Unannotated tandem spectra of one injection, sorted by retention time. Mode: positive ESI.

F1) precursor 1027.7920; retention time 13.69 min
200.954 6
226.952 5
297.293 5
1022.867 4
1025.800 56
1027.798 100

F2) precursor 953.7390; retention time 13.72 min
158.967 1
179.003 1
180.004 1
193.053 1
200.955 1
226.953 1
297.297 2
298.298 2
311.315 2
381.391 1
445.334 1
446.337 1
529.426 1
530.427 2
949.812 2
953.744 100

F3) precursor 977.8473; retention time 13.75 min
200.953 3
226.950 1
362.923 2
572.859 2
937.865 3
938.866 5
939.860 2
977.852 100

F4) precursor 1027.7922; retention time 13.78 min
158.966 6
200.954 7
226.953 7
546.865 4
602.497 5
783.681 4
1023.866 7
1025.801 60
1027.797 100

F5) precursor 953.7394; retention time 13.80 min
158.968 1
179.002 1
193.018 1
200.953 3
226.952 2
277.146 1
297.297 4
298.302 2
311.314 2
329.323 1
381.393 1
445.337 3
446.335 1
519.315 1
529.428 2
530.430 2
698.618 1
953.744 100

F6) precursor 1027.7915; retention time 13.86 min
158.966 6
200.952 5
226.952 10
1023.851 5
1025.800 40
1027.800 100

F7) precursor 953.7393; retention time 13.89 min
158.967 1
179.001 1
194.996 1
200.954 2
226.953 2
297.297 3
311.312 3
367.374 1
381.392 1
431.281 1
445.332 2
529.428 2
530.427 1
531.434 1
548.452 1
699.617 1
949.819 1
953.745 100

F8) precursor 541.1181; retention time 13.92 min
147.068 6
148.069 2
149.046 1
149.065 2
200.952 1
207.033 1
208.034 1
209.030 1
221.085 2
222.086 1
223.082 1
265.020 1
266.020 1
281.051 17
282.052 12
283.049 10
284.049 2
285.045 1
299.061 2
300.062 1
301.059 1
326.966 3
327.965 3
328.963 3
329.964 1
330.963 1
341.016 1
342.018 1
343.015 1
344.015 1
415.036 1
416.036 2
417.034 2
418.034 1
419.031 1
541.120 100

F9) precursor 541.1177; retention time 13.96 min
147.068 6
148.068 1
149.045 1
149.064 3
200.954 3
207.033 2
208.035 1
221.084 2
222.086 1
223.064 1
223.085 1
225.061 1
265.021 1
266.021 1
267.018 1
281.051 17
282.052 12
283.049 11
284.049 3
285.049 1
299.062 2
300.062 1
301.060 1
326.967 3
327.966 3
328.964 2
329.961 1
341.019 1
342.018 2
343.016 1
345.974 1
415.036 1
416.036 2
417.033 2
418.031 1
541.120 100

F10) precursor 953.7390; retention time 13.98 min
158.967 2
174.954 1
179.003 1
193.054 1
200.953 2
226.951 2
297.297 4
298.300 2
299.307 1
311.315 1
381.391 1
431.281 1
445.335 1
446.338 1
529.427 2
530.432 1
697.614 1
951.869 1
953.744 100

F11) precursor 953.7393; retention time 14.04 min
158.966 2
179.003 2
193.018 1
193.056 1
200.952 1
226.952 1
263.096 1
267.036 1
277.147 2
297.297 2
298.298 1
311.313 2
312.315 1
382.393 1
431.281 2
445.335 1
447.336 1
529.432 2
530.428 2
548.441 1
698.618 1
891.360 1
951.856 1
953.744 100

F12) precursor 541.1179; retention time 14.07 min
147.068 9
174.955 6
200.953 25
207.036 3
216.937 4
221.088 4
281.051 21
282.052 23
283.049 9
300.062 4
301.060 4
327.964 4
328.965 4
342.018 5
416.034 6
417.038 3
541.120 100

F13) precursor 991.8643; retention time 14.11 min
158.965 7
200.954 5
207.032 9
221.086 7
226.952 7
266.998 4
281.052 13
341.017 11
355.069 21
371.101 6
429.090 5
991.866 100

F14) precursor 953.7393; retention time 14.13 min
179.003 3
193.018 1
193.055 1
195.048 1
200.952 3
226.953 3
253.019 1
267.037 1
277.146 1
297.297 3
298.298 1
311.313 2
312.315 2
432.285 1
445.333 1
529.430 1
530.431 2
531.437 1
547.434 1
698.616 1
951.874 1
953.745 100

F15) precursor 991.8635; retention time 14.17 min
200.954 6
221.086 7
226.951 11
281.052 5
355.069 6
938.862 5
991.868 100

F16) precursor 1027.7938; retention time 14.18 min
158.966 5
200.953 5
226.953 9
297.297 4
1025.802 48
1025.983 5
1027.799 100

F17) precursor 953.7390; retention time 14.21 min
158.966 1
179.003 2
193.017 1
200.955 2
226.953 2
277.148 1
297.296 3
298.299 1
311.313 3
315.306 1
445.335 2
478.880 1
519.319 1
529.430 2
530.428 2
547.438 1
697.618 1
698.616 1
950.834 1
951.824 1
953.745 100

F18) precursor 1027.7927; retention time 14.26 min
200.953 5
226.950 8
417.271 4
614.858 4
783.687 4
1022.866 5
1024.867 6
1025.801 65
1027.800 100

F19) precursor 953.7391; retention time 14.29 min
158.970 1
179.004 1
193.018 2
193.055 1
200.953 1
226.953 2
263.094 1
277.147 1
297.296 3
298.299 1
311.312 3
315.308 2
445.333 2
449.294 1
529.432 3
530.428 1
548.438 1
697.617 1
951.825 1
953.745 100

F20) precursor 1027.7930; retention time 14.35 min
164.988 3
200.954 6
226.950 8
1023.862 4
1025.804 52
1025.949 4
1027.799 100

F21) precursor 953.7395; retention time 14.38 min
158.969 1
179.002 2
193.054 1
200.953 2
226.952 2
253.019 1
263.094 1
267.034 1
277.148 2
297.297 4
298.301 1
311.312 1
312.316 1
315.306 1
371.314 2
431.281 2
432.281 1
445.333 1
446.338 1
529.429 2
531.433 1
547.440 1
949.824 1
951.866 1
953.744 100

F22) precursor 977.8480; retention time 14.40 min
158.966 2
200.952 2
937.858 2
938.860 3
977.852 100

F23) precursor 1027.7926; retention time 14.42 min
158.965 5
200.953 5
226.952 7
1023.873 5
1025.800 57
1027.798 100

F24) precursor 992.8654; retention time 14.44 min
174.953 5
200.954 5
221.082 6
226.953 9
939.864 6
992.870 100

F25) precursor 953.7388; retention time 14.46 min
179.003 2
180.998 1
193.053 2
200.954 2
226.950 1
297.297 3
298.298 2
311.313 2
312.313 1
315.308 1
445.332 1
529.428 1
698.624 1
951.833 1
953.743 100

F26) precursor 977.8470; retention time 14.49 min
158.965 1
179.004 1
200.956 2
226.952 3
937.857 2
938.863 2
939.867 2
940.865 2
977.853 100

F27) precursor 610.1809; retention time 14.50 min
147.068 22
148.068 3
149.047 2
190.943 2
200.954 6
207.033 7
221.085 50
222.086 7
223.082 6
239.095 4
265.019 3
266.999 72
268.000 14
268.996 7
281.051 47
282.052 11
283.048 7
285.009 8
287.007 2
299.062 6
300.062 2
326.965 9
327.966 2
328.964 2
339.039 2
341.016 3
355.069 100
356.070 29
357.068 22
358.066 4
400.984 24
401.983 7
402.981 5
415.036 8
416.036 3
417.035 2

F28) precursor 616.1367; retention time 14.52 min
147.068 5
148.067 2
149.047 2
149.065 3
190.943 2
221.085 13
222.086 7
223.083 8
224.081 2
267.000 13
267.999 9
268.997 10
269.996 3
281.051 10
282.052 8
283.050 8
284.050 3
285.010 2
286.011 2
287.008 2
321.239 2
326.965 2
328.965 2
355.070 11
356.070 13
357.068 24
358.069 7
359.069 2
400.984 2
401.984 3
402.982 7
403.983 3
415.036 2
416.034 2
417.033 3
616.140 100

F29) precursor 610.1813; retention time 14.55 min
147.068 16
148.069 1
149.047 2
200.953 4
207.033 6
221.085 57
222.086 9
223.082 5
239.095 3
265.019 1
266.999 70
267.999 15
268.997 7
269.998 1
281.051 54
282.052 11
283.049 7
285.009 9
286.010 2
299.062 7
326.966 9
327.965 3
328.965 2
339.038 2
341.019 1
355.070 100
356.070 27
357.067 19
358.068 4
400.983 24
401.984 8
402.982 5
415.036 9
416.036 4
417.034 2
418.993 2

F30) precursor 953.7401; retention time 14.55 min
179.003 2
193.017 1
193.054 1
200.954 2
226.952 2
277.148 1
278.147 1
297.297 4
298.300 1
311.313 2
315.307 1
329.323 1
381.388 1
431.282 1
529.430 1
530.428 2
697.617 1
698.615 1
950.830 1
953.744 100

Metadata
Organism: Streptomyces
Instrument: Bruker maXis ESI Quadrupole TOF
This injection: extract: methanol, solid phase extraction; material: agar culture extract; medium: YPM agar
